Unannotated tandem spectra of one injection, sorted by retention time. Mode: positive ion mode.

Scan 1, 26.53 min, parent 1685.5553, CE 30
124.4518	13
151.6341	17
159.1083	17
174.2122	22
174.7546	16
189.0110	17
214.8470	17
551.4971	46
565.5202	100
566.5212	53
577.5198	64
1318.0624	30
1348.5341	28

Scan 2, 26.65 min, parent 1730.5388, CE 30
130.9514	7
354.2335	13
591.5395	22
613.5172	22
785.4863	18
869.7590	100
870.7634	82
883.7694	77
884.7787	80
1505.5464	15

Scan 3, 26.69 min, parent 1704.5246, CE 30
133.2377	5
167.2946	7
380.1357	11
579.5366	13
587.4971	22
712.2645	13
843.7388	28
845.2542	12
857.7519	52
869.7590	100
883.7703	53
1246.7167	13

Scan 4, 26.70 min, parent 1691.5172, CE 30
120.8182	7
146.7549	7
175.2066	8
189.8902	8
199.7757	9
355.0934	10
400.6498	11
427.2397	11
587.5026	16
843.7378	15
844.7501	26
857.7526	100
869.7540	26
870.7641	38
871.7458	15
1393.8140	17

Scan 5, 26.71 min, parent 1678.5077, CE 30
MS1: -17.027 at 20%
159.7957	8
174.2974	8
192.4685	9
205.3880	9
213.1037	9
238.4761	9
250.7118	10
258.7539	10
317.5771	12
376.2412	10
382.1515	10
483.7576	14
565.5144	26
584.1089	12
587.4963	15
737.7727	15
843.7341	88
844.7398	95
857.7508	93
858.7525	100
1077.9773	16

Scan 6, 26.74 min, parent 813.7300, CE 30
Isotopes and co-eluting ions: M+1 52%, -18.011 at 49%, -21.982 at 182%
57.0338	6
57.0698	13
71.0854	19
85.9284	6
184.0725	12
291.7788	7
300.9017	8
439.4674	8
778.3340	9
813.7242	100

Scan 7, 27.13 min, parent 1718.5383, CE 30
126.9454	13
155.4324	17
229.5230	23
403.0897	25
610.6734	25
857.7548	65
858.7572	53
883.7730	100
884.7745	85

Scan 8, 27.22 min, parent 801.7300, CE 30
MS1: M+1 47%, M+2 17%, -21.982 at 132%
57.0341	12
57.0702	20
71.0856	11
85.1015	10
92.0110	33
102.1275	12
472.5117	11
534.3530	10
693.4464	11
801.7219	100

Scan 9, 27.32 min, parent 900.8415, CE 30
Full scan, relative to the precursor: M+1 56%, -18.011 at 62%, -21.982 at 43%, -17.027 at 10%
71.0854	100
81.0696	27
85.1009	81
95.0852	30
548.2406	28

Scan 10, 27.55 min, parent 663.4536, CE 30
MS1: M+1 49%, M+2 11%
53.0533	12
53.0556	12
57.0699	16
69.8949	14
92.0112	71
115.9815	16
371.7760	17
383.1381	19
439.2021	47
495.2664	100
551.3224	26

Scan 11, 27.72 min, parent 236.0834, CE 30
92.0095	20
120.8843	5
145.1590	7
205.9148	7
234.2688	7
236.0827	100

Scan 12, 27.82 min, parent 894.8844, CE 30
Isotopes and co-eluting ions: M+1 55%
71.0853	5
88.1119	100
92.0052	5
92.0115	14
102.1274	5

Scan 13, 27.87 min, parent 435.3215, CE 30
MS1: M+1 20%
50.1910	49
56.7832	61
61.4045	60
66.1882	54
77.4539	60
82.7969	59
92.0089	100
101.9528	56
104.2450	68
104.2532	57
125.4317	62
126.6801	67
190.6880	66
203.6482	66
221.8867	66
286.4917	61

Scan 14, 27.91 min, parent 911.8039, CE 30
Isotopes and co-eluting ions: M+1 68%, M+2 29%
92.0112	87
130.9415	18
143.8745	20
155.1604	17
911.8112	100

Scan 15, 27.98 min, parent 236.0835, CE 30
63.9345	5
92.0115	22
99.0082	5
174.0469	6
236.0829	100

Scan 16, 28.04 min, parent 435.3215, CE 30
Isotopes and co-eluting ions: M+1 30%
57.0697	76
73.8816	86
92.0106	100
102.1328	90

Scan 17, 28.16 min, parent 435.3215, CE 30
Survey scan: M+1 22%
84.1883	63
88.8046	77
100.8951	66
135.7800	84
173.9759	100
201.4298	66
352.7606	75

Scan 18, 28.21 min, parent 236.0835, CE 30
51.7959	4
52.6963	4
58.5130	4
67.1260	4
113.6481	5
215.2843	5
236.0826	100

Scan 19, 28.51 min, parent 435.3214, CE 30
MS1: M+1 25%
53.6673	80
58.3756	75
65.2229	65
73.2165	82
77.4682	80
79.1294	88
92.0108	100
120.8137	78
140.2487	85
231.9091	91
332.3293	83
399.5953	85

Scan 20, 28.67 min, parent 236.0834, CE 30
87.0678	4
92.0105	19
214.1669	5
220.7581	5
236.0834	100

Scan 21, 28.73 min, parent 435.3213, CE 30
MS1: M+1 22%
92.0069	100
92.0130	90
177.0423	43
217.2736	39

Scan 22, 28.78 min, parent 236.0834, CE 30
62.0303	4
66.0928	4
67.0567	4
92.0075	14
92.0135	8
210.1201	4
236.0825	100

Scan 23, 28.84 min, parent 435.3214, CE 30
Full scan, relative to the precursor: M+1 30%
53.8921	67
104.1310	85
204.0392	94
274.2155	100

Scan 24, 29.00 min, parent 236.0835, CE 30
52.6615	3
67.6574	4
77.4691	4
84.3031	5
111.3153	5
120.6376	5
236.0827	100

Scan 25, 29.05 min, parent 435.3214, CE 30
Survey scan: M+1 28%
74.1801	66
75.0958	66
76.0966	61
92.0070	100
172.3841	71
271.4438	85
354.6041	85

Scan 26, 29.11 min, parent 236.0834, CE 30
73.9234	5
92.0100	7
93.8666	5
116.1286	5
236.0827	100

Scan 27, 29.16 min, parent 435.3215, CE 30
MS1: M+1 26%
85.1012	25
92.0105	100
187.1976	28
217.2615	24

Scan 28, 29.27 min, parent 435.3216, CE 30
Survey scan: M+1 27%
92.0080	100
166.8990	86
175.0907	82
207.1517	91

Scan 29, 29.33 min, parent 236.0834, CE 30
53.7102	4
65.4717	4
72.2121	4
74.3511	4
174.0805	5
236.0827	100

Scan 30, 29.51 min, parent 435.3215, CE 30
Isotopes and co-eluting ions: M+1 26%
56.9044	85
70.0165	79
74.7969	76
77.2773	73
92.0116	100
102.8095	71
138.5506	84
140.7525	83
181.5439	96
277.4402	100

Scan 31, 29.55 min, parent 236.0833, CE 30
50.0478	4
60.0252	4
174.0031	5
176.1411	6
236.0826	100

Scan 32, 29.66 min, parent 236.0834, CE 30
80.0896	4
92.0110	5
112.0472	4
140.0373	5
236.0827	100

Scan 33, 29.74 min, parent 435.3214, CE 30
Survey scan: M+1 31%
89.0596	100
201.8539	86
278.8000	79
297.9395	78

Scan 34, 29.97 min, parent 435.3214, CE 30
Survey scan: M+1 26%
67.6662	84
71.3027	100
76.6479	79
78.3327	91
92.0085	85
109.1250	78
121.0238	89
181.6466	90

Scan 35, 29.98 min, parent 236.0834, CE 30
57.0814	5
120.0755	6
125.1201	5
207.0023	6
236.0824	100

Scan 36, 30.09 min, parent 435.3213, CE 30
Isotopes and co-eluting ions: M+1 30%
84.2705	66
89.0597	100
104.9450	69
183.5005	78
183.5137	74
206.4537	68
419.7353	76

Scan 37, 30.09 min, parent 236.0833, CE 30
57.8800	4
61.1590	4
62.4529	4
65.2671	4
69.5564	4
72.9004	4
84.2736	4
89.1944	4
111.2263	4
124.8737	4
146.6608	5
180.3999	4
194.4288	5
236.0826	100

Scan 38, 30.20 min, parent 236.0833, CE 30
52.9614	4
236.0826	100

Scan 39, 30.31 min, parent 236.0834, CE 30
50.1199	4
54.6593	4
56.4508	4
61.1849	4
62.5206	4
66.4638	4
72.8542	4
98.8782	4
219.3609	4
223.4191	5
236.0826	100

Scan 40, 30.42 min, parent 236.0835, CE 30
92.0109	10
214.9278	5
233.2582	5
236.0829	100

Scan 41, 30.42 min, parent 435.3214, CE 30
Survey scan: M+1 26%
92.0085	89
125.9014	100
214.0093	82
377.1701	80

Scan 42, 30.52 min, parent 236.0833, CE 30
51.2039	4
77.3010	5
92.0105	11
96.7349	5
121.5558	6
121.6340	4
132.4528	5
139.9108	5
142.4658	5
147.6357	5
154.3244	5
192.3036	6
236.0832	100

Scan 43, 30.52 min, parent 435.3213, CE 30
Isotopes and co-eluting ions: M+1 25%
51.8514	60
55.8740	68
57.4612	70
61.7806	73
66.6885	82
82.6828	78
89.0588	98
98.8281	72
127.5226	78
149.0241	91
272.3977	100
335.3486	89

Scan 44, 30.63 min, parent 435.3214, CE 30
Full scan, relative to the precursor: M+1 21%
51.9479	68
92.0089	100
102.1279	77
120.8641	82
214.0850	88
214.1055	82
364.2892	97

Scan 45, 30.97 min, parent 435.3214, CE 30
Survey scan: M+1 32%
57.0698	72
58.0383	76
59.9482	69
92.0080	100
170.0010	77
184.1686	77
225.9573	73
272.1530	98
355.3544	95
378.9719	84

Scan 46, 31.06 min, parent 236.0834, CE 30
61.3154	3
62.1245	4
62.5759	4
66.7499	4
92.0098	5
102.1659	5
102.7092	5
230.4059	6
236.0827	100

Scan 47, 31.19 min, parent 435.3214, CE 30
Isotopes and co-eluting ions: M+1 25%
51.4951	71
57.0699	80
60.2308	66
78.3331	80
107.3912	85
120.3378	97
135.4221	96
135.5067	76
156.3536	100
167.5019	80
172.4742	79
280.2409	96
380.3975	98

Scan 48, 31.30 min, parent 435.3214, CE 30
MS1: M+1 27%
60.1143	69
61.6096	89
72.3070	79
77.7395	72
92.0072	100
92.8467	89
104.2906	92
111.6223	89
116.9752	99
120.9227	91
134.3796	98

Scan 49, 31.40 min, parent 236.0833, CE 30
51.3481	3
53.1013	3
55.5558	3
61.8730	4
81.6082	4
85.4241	4
92.0104	5
110.3371	4
135.5097	4
181.3202	4
196.3417	4
236.0826	100

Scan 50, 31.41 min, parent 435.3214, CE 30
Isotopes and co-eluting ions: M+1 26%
73.9428	67
92.0089	100
115.8761	57
142.8374	70
143.8457	68
155.0053	72
155.0703	62
174.1184	67
249.7268	70

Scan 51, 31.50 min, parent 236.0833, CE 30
92.0096	4
132.1073	5
204.8153	4
230.1642	4
236.0832	100

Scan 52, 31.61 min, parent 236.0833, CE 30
53.2226	3
59.5657	4
60.1825	3
66.7634	4
106.2884	5
117.5853	5
152.4402	4
223.3217	5
223.7190	5
236.0823	100

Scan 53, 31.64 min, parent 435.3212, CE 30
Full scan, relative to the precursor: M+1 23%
92.0096	100
103.9464	81
116.8666	69
271.7788	72
272.1660	84
277.1257	69
288.9544	70
359.1720	80

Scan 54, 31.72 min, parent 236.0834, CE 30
86.4551	4
94.6814	5
119.3573	4
130.7258	5
161.8042	4
236.0826	100

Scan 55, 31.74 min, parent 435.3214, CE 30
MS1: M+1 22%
53.4143	64
65.9009	73
66.7991	91
68.2142	74
92.0076	93
198.2934	88
246.3993	100

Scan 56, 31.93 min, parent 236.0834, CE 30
64.9497	3
67.9757	4
92.0113	4
102.9808	3
120.9438	4
177.8899	5
236.0826	100

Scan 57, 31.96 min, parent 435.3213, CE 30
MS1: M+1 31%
57.7490	38
60.2230	43
78.4298	45
81.4920	41
84.1249	45
121.7397	45
146.9794	42
149.0234	100
173.5884	55
195.5370	50
292.7313	46

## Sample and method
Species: Mus musculus
Mass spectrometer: Thermo Q Exactive Orbitrap
Sample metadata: dose: 100 uM; treatment: branched-chain fatty acid mix (iso-FA 16:0, iso-FA 17:0, anteiso-FA 17:0); material: differentiated adipocytes (cultured cells); genotype: wild type; time: 96 h; strain: 3T3-L1
Dataset: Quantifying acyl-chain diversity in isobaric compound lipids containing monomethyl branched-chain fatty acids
